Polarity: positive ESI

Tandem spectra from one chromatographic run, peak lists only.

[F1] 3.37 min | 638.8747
m/z       intensity
-------------------
89.0576   45
133.0859  77
174.0729  9
177.1099  30
184.0761  11
195.0659  9
283.1765  18
309.1693  12
332.7043  9
357.1992  10
373.1521  9
379.2116  12
382.1621  9
393.2004  12
437.2302  12
469.1508  9
472.1926  10
481.2638  14
488.2901  12
493.2570  13
511.2785  9
525.2886  10
569.3123  15
613.3397  15
619.3706  12
627.8853  30
628.3862  30
628.8876  13
630.3618  100
630.8642  66
631.3649  22
635.3234  9
636.3976  31
636.9043  15
637.3062  18
637.3376  28

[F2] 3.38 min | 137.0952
m/z       intensity
-------------------
81.0673   6
93.0619   6
109.0635  8
109.1012  17
119.0849  17
122.0748  6
123.0381  9
126.0399  6
137.0975  100

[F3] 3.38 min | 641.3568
m/z       intensity
-------------------
87.0426   15
89.0583   61
90.0611   7
133.0860  48
151.0328  4
155.1037  5
177.1127  24
179.1094  4
184.0726  5
189.1107  6
214.1301  4
215.1263  7
221.1390  8
243.1499  6
258.1625  5
265.1626  11
269.1501  4
291.1675  5
302.1808  5
309.1888  6
311.1407  4
321.1863  6
327.1995  8
371.2241  8
471.2911  4
525.2866  5
613.3546  4
625.3414  5
630.3635  12
630.8596  9
631.3698  8
631.8693  4
638.3453  6
638.8732  15
639.3813  12
641.3561  100

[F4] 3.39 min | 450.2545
m/z       intensity
-------------------
85.0593   23
89.0574   24
133.0809  53
139.0757  32
165.0705  18
177.1140  21
185.1426  18
189.0460  18
189.0899  21
189.1157  30
195.1015  24
195.1236  18
199.1400  26
201.0987  33
209.1152  18
219.1051  38
229.0856  18
247.0851  39
259.0562  18
259.1619  20
278.1280  19
279.0765  18
279.1367  18
280.1147  22
349.1829  19
351.1752  19
364.1852  28
391.2173  19
393.2254  18
395.2771  24
417.2768  19
429.2136  31
433.2527  25
447.2310  47
447.8992  100
448.2355  94

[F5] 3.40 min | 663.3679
m/z       intensity
-------------------
89.0573   10
91.0707   2
133.0845  8
139.0712  3
144.0766  4
181.0487  3
184.0708  3
189.0341  2
189.0868  3
198.1654  2
201.1108  4
245.1467  3
283.1127  2
341.1570  2
349.1883  4
365.1956  2
393.2172  2
394.2155  2
405.2093  3
449.2325  4
481.2683  3
493.2638  3
537.2883  2
569.3153  4
570.3158  2
581.3090  2
613.3543  3
630.3618  2
652.3749  15
652.8734  4
653.3724  4
657.3687  3
660.3553  18
660.8721  15
661.3681  15
663.3658  100

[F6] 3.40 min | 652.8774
m/z       intensity
-------------------
87.0413   19
89.0587   90
90.0602   17
133.0849  100
134.0934  11
177.1115  47
178.1154  13
181.0936  10
207.1397  12
221.1352  28
258.1599  14
265.1653  19
276.1388  11
283.1710  11
293.0837  11
313.1596  14
317.1685  12
349.1505  10
349.2020  13
387.2292  10
437.1411  12
481.2534  11
525.2892  12
537.2872  11
581.3123  17
613.3496  13
619.3829  11
625.3510  11
631.3412  13
641.3860  35
642.3931  15
642.8854  15
649.3111  18
649.9034  21
650.4263  16
651.3434  32

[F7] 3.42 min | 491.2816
m/z       intensity
-------------------
87.0415   3
89.0566   3
101.0530  2
119.0841  3
120.0777  2
125.0945  2
133.0844  3
134.0933  2
153.0898  2
184.0699  4
187.1362  2
213.1087  2
223.1354  2
245.1400  3
259.0529  2
264.1317  2
281.1327  2
283.1710  2
305.0513  2
311.1861  2
324.1134  2
331.1677  2
337.2071  2
378.2243  2
388.2286  2
403.1611  2
409.1440  2
414.6894  2
429.2199  2
451.2083  2
473.2340  3
474.2451  2
488.2075  2
488.5914  2
489.2696  5
491.2802  100

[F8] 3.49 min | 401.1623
m/z       intensity
-------------------
93.0521   6
107.0446  7
115.9606  6
125.0584  8
129.0621  6
136.0828  5
139.1095  7
156.0531  8
159.0819  6
161.0607  8
163.0369  7
167.0743  9
173.1364  6
177.0549  6
205.0891  9
217.0846  29
219.0792  5
227.1354  7
229.0802  9
245.1469  7
247.0963  12
263.1085  12
265.1402  9
330.1062  9
331.1230  8
336.1060  6
343.1324  8
351.1211  14
357.1352  9
367.2185  10
367.9955  6
372.1489  6
379.0029  8
383.1481  32
384.1438  10
399.1985  100

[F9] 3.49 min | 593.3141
m/z       intensity
-------------------
107.0485  5
124.0797  3
131.0491  13
133.0488  10
147.0758  3
157.0693  5
171.1057  3
173.0580  6
173.0972  4
187.1119  7
201.1288  5
209.1179  3
213.1301  4
214.0424  3
277.0887  5
281.1502  7
283.1724  12
284.1714  4
295.1040  7
299.1599  5
305.1512  7
307.1709  34
308.1769  5
323.1611  3
331.1749  5
349.1703  13
361.1830  8
365.2102  3
367.2057  4
373.1766  5
395.1808  4
397.1870  4
409.1977  5
591.3059  12
591.3891  3
593.3154  100

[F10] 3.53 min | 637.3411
m/z       intensity
-------------------
89.0576   4
124.9963  2
142.0521  3
164.0539  2
181.0514  4
195.1165  3
218.0373  2
247.1340  2
249.1047  2
279.1730  2
350.1101  2
351.2224  2
352.2186  4
353.2420  3
383.1273  2
390.1978  2
396.1801  2
407.1582  2
409.1968  3
453.2678  2
469.1847  2
469.2498  5
470.7471  2
487.1903  2
528.3096  3
547.3146  2
587.3270  2
591.3367  2
600.0349  2
621.3424  2
629.2486  2
634.3222  3
634.3953  4
635.2695  3
635.3244  10
637.3400  100

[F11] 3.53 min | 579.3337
m/z       intensity
-------------------
87.0470   3
89.0632   4
124.1216  4
125.0601  4
133.0845  7
153.0900  5
155.0937  3
159.1083  3
184.0748  6
195.0960  3
199.0304  3
218.1258  4
251.1582  4
269.0527  3
270.0638  4
270.1503  3
271.0414  4
277.0934  4
279.1241  5
291.2180  4
307.1389  3
332.0426  3
373.1739  3
393.1848  3
401.2226  3
405.1962  3
450.2189  3
465.2082  3
482.7836  3
560.3504  4
561.2833  4
572.8735  3
577.2134  5
577.3118  15
577.3593  6
579.3369  100

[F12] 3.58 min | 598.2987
m/z       intensity
-------------------
89.0576   6
125.0001  3
133.0874  6
184.0731  100
185.0740  3
393.2124  2
581.3030  2
595.3396  8
596.2739  3
596.3634  3
598.2979  58

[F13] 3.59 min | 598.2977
m/z       intensity
-------------------
87.0420   4
89.0571   7
113.0617  3
125.0021  6
125.0593  3
133.0846  9
177.1148  6
184.0737  100
184.2156  3
185.0769  10
187.1339  2
227.0715  2
229.1270  2
277.0818  3
307.1729  2
321.1688  2
351.2127  2
355.1074  2
383.1540  2
553.3062  3
564.8057  3
580.7728  2
581.2422  3
583.2656  3
595.3398  11
596.2267  3
596.2676  4
596.3438  5
598.2972  87

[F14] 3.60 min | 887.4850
m/z       intensity
-------------------
133.1019  4
137.0589  2
147.0482  2
181.1032  2
201.1119  4
202.1180  2
203.1365  2
208.0771  3
235.0991  2
240.1467  2
252.0712  2
331.1197  2
365.1238  2
399.1738  2
427.1925  2
445.0816  2
449.2364  4
467.1690  2
467.3077  3
477.2209  2
477.2615  3
489.1581  3
491.2479  2
526.2733  2
532.2539  2
547.2299  3
724.3040  3
725.2592  2
733.7394  2
741.4313  2
825.4763  2
841.5110  4
883.5309  9
884.5319  5
885.4761  5
887.4852  100

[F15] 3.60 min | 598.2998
m/z       intensity
-------------------
89.0588   11
124.0798  6
125.0579  7
133.1037  3
173.0797  5
177.1122  6
184.0732  100
185.0744  12
209.0776  6
211.0965  5
221.1413  7
229.1387  6
305.1231  5
307.1680  4
335.2140  6
351.1760  4
353.1928  5
383.2253  4
390.7271  4
399.1696  4
440.7595  4
453.2308  5
455.1917  4
477.3760  4
493.3015  4
550.3124  4
565.3324  4
579.3022  7
581.2605  4
586.9832  4
589.6693  5
595.2848  11
595.3400  26
596.2894  9
596.3513  10
598.3005  88

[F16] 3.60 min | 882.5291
m/z       intensity
-------------------
89.0574   23
133.0863  31
177.0746  16
177.1136  25
181.0868  10
191.1343  10
201.1099  36
202.1161  23
209.0761  12
233.1107  12
245.1406  16
264.0819  10
271.1634  15
279.1693  10
351.1731  10
399.1355  11
409.2058  11
433.1838  11
483.2116  16
498.1891  11
511.2884  11
539.2405  11
565.3290  12
566.2729  12
593.6526  10
606.2231  12
623.0165  11
675.3262  11
707.7160  11
711.2112  10
865.5042  31
866.4916  14
867.4623  13
879.4604  13
880.3113  17
882.5310  100

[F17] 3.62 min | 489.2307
m/z       intensity
-------------------
80.0533   3
89.0587   6
111.0756  5
125.0942  9
133.0840  6
177.0907  3
177.1247  8
185.1176  4
187.1119  4
189.1212  7
193.1217  6
207.1339  5
219.0745  4
228.1310  4
239.1397  4
243.1521  4
263.0751  3
265.1576  5
266.1446  4
277.1064  3
293.1324  4
305.1751  4
309.1735  3
319.1320  13
333.1875  4
359.1402  5
393.1494  3
401.1789  4
431.2208  6
432.2258  3
442.2173  4
450.2506  4
469.3107  4
486.2378  4
487.2512  68
489.2339  100

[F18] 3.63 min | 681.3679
m/z       intensity
-------------------
87.0398   2
99.0435   1
153.0550  1
184.1427  1
186.1147  1
193.0870  1
215.1306  3
216.1385  2
225.1058  1
253.1499  1
301.1071  1
303.1905  2
318.1113  1
321.1671  1
343.0937  1
349.1653  1
349.1961  1
351.2158  12
352.2156  2
356.1618  1
361.1777  1
367.1837  2
367.2024  1
369.0687  2
383.1245  1
389.6567  1
544.1625  1
634.2165  1
661.4008  1
661.5272  1
677.3526  1
678.3107  1
678.3551  1
679.3452  4
679.4081  2
681.3666  100

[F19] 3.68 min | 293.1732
m/z       intensity
-------------------
93.0687   44
108.0839  31
109.1009  37
121.1004  58
123.0819  45
125.0977  39
128.1143  36
132.0560  37
133.0988  37
136.0751  30
137.0930  82
145.1126  39
151.1337  40
157.0987  31
163.1126  53
171.1013  39
179.1070  46
180.1061  32
185.1313  34
189.1218  54
191.1484  31
193.1362  30
195.0843  30
197.0497  60
201.1214  37
209.1154  100
211.1667  33
247.1812  30
256.0919  41
274.2092  31
275.1223  34
276.1485  39
276.2015  31
277.1685  34
291.1227  40
291.1586  52

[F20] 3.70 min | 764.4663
m/z       intensity
-------------------
89.0565   25
103.0725  5
126.0692  5
131.0693  6
133.0863  20
143.1079  6
153.0884  5
177.1107  17
178.1178  5
179.0635  5
197.1198  13
199.1441  6
215.1285  65
216.1333  15
239.1373  5
245.0551  5
251.1274  5
259.1557  15
303.1823  26
304.1425  5
337.1975  7
347.2042  9
348.2052  5
391.2238  5
422.2409  8
435.2597  5
437.2868  6
440.1981  7
510.1518  5
747.4434  27
748.4421  22
749.4412  6
761.3582  7
762.3563  8
762.4506  5
764.4633  100

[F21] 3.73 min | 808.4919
m/z       intensity
-------------------
89.0579   12
101.0587  5
133.0844  15
145.0821  8
167.0719  4
175.1031  3
177.0531  4
177.1118  10
197.1208  5
205.0865  3
215.1280  61
216.1328  8
217.1639  3
259.1528  11
260.1498  3
301.1013  4
303.1758  10
304.1719  3
347.2093  14
359.1513  3
369.3950  3
392.2359  3
413.2106  3
421.2111  3
425.2099  3
491.2708  3
625.3444  10
773.4594  4
791.2224  3
791.4625  24
792.4604  15
793.4753  3
805.3901  8
805.8834  5
806.3908  3
808.4897  100

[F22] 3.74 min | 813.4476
m/z       intensity
-------------------
89.0582   1
133.0838  1
200.0706  1
215.1265  3
216.1313  1
303.1469  1
407.2408  1
419.2140  1
421.2470  1
425.1485  1
433.2201  1
465.2354  1
612.8325  1
621.3703  1
625.3447  2
792.4666  1
793.4528  1
803.3074  1
809.4983  4
810.4980  3
811.4247  1
811.4991  2
813.4479  100

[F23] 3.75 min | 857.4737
m/z       intensity
-------------------
87.0380   1
89.0572   2
125.0966  1
133.0844  4
134.0874  2
135.0343  1
149.0834  1
177.1223  1
181.0580  1
216.1369  4
259.1576  1
303.1772  1
304.1880  1
335.4118  1
347.2115  1
369.2617  1
375.1737  1
379.2459  1
393.2344  2
405.1935  1
411.1110  1
412.1296  1
415.2112  1
427.1915  1
436.1945  1
447.2007  1
465.2550  1
498.2278  1
669.3489  1
836.4930  1
853.5245  4
854.4797  2
854.5467  1
855.3901  1
855.4631  1
857.4738  100

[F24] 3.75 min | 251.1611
m/z       intensity
-------------------
83.0094   4
85.0219   6
91.0522   3
101.9359  2
107.0819  2
109.0647  2
109.0984  3
116.9792  2
120.0801  2
127.1183  2
139.0737  2
144.9604  2
149.0307  2
151.0379  3
151.1137  3
152.0730  3
153.0758  2
158.0971  2
162.2028  6
169.1232  3
180.0671  2
180.9100  2
181.0401  3
184.0658  3
186.1330  3
206.1602  3
217.0768  3
223.1781  2
225.0541  3
227.0776  3
228.0190  3
228.0566  3
230.1187  3
234.1435  3
241.1040  3
251.1613  100

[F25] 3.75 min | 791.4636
m/z       intensity
-------------------
89.0387   7
89.0554   9
133.0868  23
149.0730  6
168.1223  6
177.1104  16
215.1279  100
216.1321  11
217.1281  6
227.1182  6
250.1099  6
259.1556  8
295.1614  7
303.1793  23
351.2224  6
376.1830  6
390.1949  6
393.2119  8
396.2185  11
399.2267  11
420.2794  6
422.2322  11
429.2730  6
435.2515  8
452.7162  7
475.2312  6
477.3043  6
501.1534  6
527.3149  7
535.2406  7
580.2365  6
641.3822  6
773.4187  9
788.3787  14
789.3770  6
791.4660  40

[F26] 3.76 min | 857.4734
m/z       intensity
-------------------
184.0703  1
215.1278  2
216.1275  1
304.1500  1
467.2393  1
669.3748  1
819.4976  1
836.4962  2
853.5207  5
854.5171  3
855.5298  1
857.4733  100

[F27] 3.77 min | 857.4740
m/z       intensity
-------------------
133.0874  1
215.1250  2
304.1794  1
413.2211  1
465.2475  1
669.3804  1
836.4852  1
853.5256  4
854.5266  3
855.4744  1
855.5288  1
857.4733  100

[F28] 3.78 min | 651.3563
m/z       intensity
-------------------
89.0595   1
121.1027  1
123.0411  1
133.0867  2
184.0736  6
195.1015  2
216.1232  1
227.1259  1
232.0670  1
233.1140  1
308.1953  1
321.1226  2
325.1509  1
337.1077  1
340.1764  2
355.1814  2
367.1907  1
380.1789  1
381.1789  1
389.1857  1
415.2375  1
421.2207  2
425.1031  1
429.1742  1
455.0413  1
481.2592  1
490.2647  1
506.6642  1
519.1196  1
616.8362  1
647.3499  2
648.2853  1
648.3518  2
649.3029  3
649.3462  5
651.3568  100

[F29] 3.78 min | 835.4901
m/z       intensity
-------------------
89.0561   6
133.0865  40
165.0936  6
177.1111  14
189.1097  7
195.0294  6
197.1158  13
205.0465  9
215.1271  100
216.1281  10
259.1537  22
277.1630  7
303.1752  15
304.1255  6
357.0925  6
391.2333  7
407.2402  9
413.2166  18
415.1420  6
445.1585  11
449.2546  10
451.2254  10
461.1419  8
467.2611  13
475.1913  7
479.2879  14
523.3267  9
535.2520  7
577.2639  6
579.3275  9
610.2623  6
816.4431  6
817.4719  11
818.4869  10
832.4550  6
835.4965  94

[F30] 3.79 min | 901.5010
m/z       intensity
-------------------
89.0585   1
177.1153  1
215.1244  1
216.1302  1
317.1570  1
421.2624  1
435.2726  1
519.1663  1
713.3964  1
880.5148  2
881.5354  1
897.4529  1
897.5509  5
898.5536  3
899.1401  1
899.5010  1
899.5557  1
901.5006  100

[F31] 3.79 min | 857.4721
m/z       intensity
-------------------
134.0889  1
154.0145  1
193.0450  1
213.1094  1
215.1286  1
216.1352  1
239.0721  1
249.1432  1
260.1588  2
300.0648  1
303.1732  2
327.9746  1
353.0921  1
359.2373  1
369.2391  1
396.6602  1
432.1986  1
447.2352  1
457.1360  1
464.1530  1
469.2113  1
493.2833  1
511.1757  1
511.2975  1
539.2153  1
585.3398  1
609.2728  1
644.1868  1
687.3725  1
717.3616  1
853.4454  2
853.5173  5
854.5163  1
855.4551  1
855.4955  1
857.4737  100

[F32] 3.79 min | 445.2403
m/z       intensity
-------------------
89.0602   5
97.0955   2
102.0666  2
107.0843  3
121.1021  3
125.0958  3
127.1159  2
133.0693  3
135.0870  2
153.0931  2
160.9870  2
177.1082  2
189.0398  3
193.1204  4
203.1398  2
215.1273  5
217.1200  3
227.1219  3
238.0960  2
244.1466  2
252.1947  2
279.1436  2
293.0667  2
317.1817  2
351.1939  2
357.2432  3
365.2412  2
374.0385  2
376.2512  2
410.2488  2
411.2306  2
414.2246  2
431.2269  2
443.2204  6
443.2518  4
445.2409  100

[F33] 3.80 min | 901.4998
m/z       intensity
-------------------
133.0857  1
177.1210  1
215.1291  3
216.1335  2
259.1562  1
435.2751  1
713.3984  1
880.5227  2
897.5460  6
898.4288  1
898.5504  2
899.4510  1
899.5432  1
901.5009  100

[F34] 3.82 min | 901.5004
m/z       intensity
-------------------
133.0825  1
205.0910  1
215.0649  2
215.1280  6
216.1288  1
217.1294  1
252.1122  1
261.1142  1
304.1761  1
367.2031  1
390.2075  1
393.2246  1
413.1540  1
425.1620  1
437.2924  1
451.2482  1
451.2883  1
465.2468  1
475.1842  1
491.2714  1
523.2884  1
535.3016  1
549.2953  1
629.7122  1
655.5897  1
714.3893  1
761.1321  1
787.4639  1
822.2785  1
880.5145  1
897.4677  1
897.5441  5
898.5269  1
899.4077  1
899.5396  1
901.4985  100

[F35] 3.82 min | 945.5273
m/z       intensity
-------------------
89.0581   2
123.0416  1
133.0847  4
177.1128  1
215.1286  5
216.1323  1
259.1480  1
303.1802  1
347.2020  1
365.1924  1
387.1351  1
391.2235  1
507.2811  1
581.1171  1
585.2070  1
757.4260  1
924.5410  1
941.3505  1
941.5167  1
941.5769  8
942.5002  1
942.5703  3
943.4648  1
943.5938  1
945.5280  100

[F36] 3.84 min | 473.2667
m/z       intensity
-------------------
89.0581   25
99.0425   10
119.0801  7
121.0708  18
125.0962  12
133.0844  26
153.0905  9
171.0968  9
177.1056  9
187.1149  10
189.1114  11
190.1124  8
197.1166  13
215.1282  100
216.1298  13
221.1391  8
244.0427  7
259.1518  9
265.1007  8
299.1932  7
301.1615  11
303.1747  10
310.1651  7
332.1794  8
376.2021  10
398.2150  11
420.2346  10
442.2514  11
453.2722  10
464.2620  66
464.7606  23
465.2632  11
470.7313  7
471.1773  10
471.2541  11
471.2846  7

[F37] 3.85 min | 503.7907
m/z       intensity
-------------------
89.0575   30
121.0753  7
125.0973  11
133.0839  21
134.0903  8
145.0193  5
171.1059  8
177.1179  5
189.1101  10
215.1277  100
216.1344  17
259.1524  6
261.1426  6
299.1370  6
303.1804  9
317.1611  6
347.2119  8
354.1989  8
356.2131  5
399.2227  5
410.2314  10
410.7368  5
420.2360  18
442.2463  14
464.2595  9
475.2894  11
483.7896  11
484.2907  13
486.2761  82
486.7727  63
487.2742  18
495.2835  10
495.7744  7
501.2342  7
501.2739  10
502.2370  6

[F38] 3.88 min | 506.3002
m/z       intensity
-------------------
83.0822   5
89.0583   42
97.1003   7
101.0574  12
121.0728  25
125.0938  16
133.0850  45
139.0765  6
149.0876  5
171.1034  26
177.1134  31
187.1143  9
189.1074  8
197.1183  8
199.1310  7
215.1288  100
216.1317  15
221.1394  5
227.1264  6
259.1562  14
303.1767  23
327.2012  5
347.2052  5
391.2280  11
415.2589  5
418.2112  6
435.2611  9
486.2693  28
486.7771  8
494.2573  6
497.2978  8
497.7958  8
503.2697  33
503.7639  14
504.2782  15
504.7660  5

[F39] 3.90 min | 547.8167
m/z       intensity
-------------------
89.0574   14
97.0994   9
125.0956  19
133.0842  16
171.1046  8
177.1127  8
189.1102  14
197.1138  6
215.1272  100
216.1304  15
259.1564  7
303.1820  11
305.1482  6
347.1862  6
367.1944  8
375.2186  6
398.2282  7
405.2241  7
420.2273  8
420.7350  9
442.2367  8
442.7471  7
462.2436  6
464.7636  6
486.2785  6
519.8115  8
527.8196  13
528.3246  9
528.8307  6
530.2984  76
530.7999  25
531.3044  13
531.8107  10
539.3101  12
545.2974  14
546.2730  7

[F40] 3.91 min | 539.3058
m/z       intensity
-------------------
83.0842   6
89.0580   31
97.1024   7
101.0579  6
121.0741  6
125.0973  9
133.0829  20
171.1017  7
177.1103  9
189.1115  9
199.1339  7
205.0159  5
215.1276  100
216.1310  16
221.1425  9
295.1638  6
303.1781  15
420.2356  8
431.2520  6
437.2418  7
442.2430  8
454.7603  6
464.2640  8
486.2771  6
519.3062  18
519.8029  15
520.3101  6
527.8285  11
528.3196  10
530.2981  62
530.8005  39
531.3005  7
536.2733  11
536.3214  10
537.2714  10
537.3356  58
